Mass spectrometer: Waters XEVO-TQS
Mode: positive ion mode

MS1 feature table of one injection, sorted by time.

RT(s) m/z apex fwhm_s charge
103 182.036 2.3e6 14 -
105 126.065 6.6e6 59 -
105 194.651 5.1e6 16 -
105 112.936 4.7e6 77 -
105 251.771 3.9e6 16 -
105 328.227 3.9e6 20 -
105 327.843 3.9e6 18 -
105 327.715 3.7e6 29 -
105 252.092 3.5e6 33 -
105 327.907 3.4e6 12 -
105 150.400 3.3e6 84 -
107 110.823 9.5e6 53 -
107 86.806 8.8e6 53 -
107 110.759 7.4e6 27 -
107 113.320 5.6e6 73 -
107 110.631 5.5e6 22 -
107 112.040 5.4e6 41 -
107 113.192 5.0e6 61 -
107 130.484 4.8e6 33 -
107 149.888 4.4e6 106 -
107 69.194 3.8e6 33 -
107 124.015 3.3e6 27 -
107 330.020 3.1e6 12 -
107 98.206 3.0e6 29 -
107 178.578 2.9e6 27 -
107 142.011 2.6e6 22 -
109 344.042 1.6e7 8 -
109 344.170 1.6e7 6 -
109 344.363 1.4e7 6 -
109 327.266 1.2e7 6 -
109 327.458 1.1e7 8 -
109 278.538 7.7e6 47 -
109 327.522 7.5e6 8 -
109 327.586 6.4e6 16 -
109 127.794 5.5e6 51 -
109 150.208 5.5e6 90 -
109 113.256 5.1e6 51 -
109 111.783 5.0e6 41 -
109 327.971 4.2e6 16 -
109 327.779 3.8e6 18 -
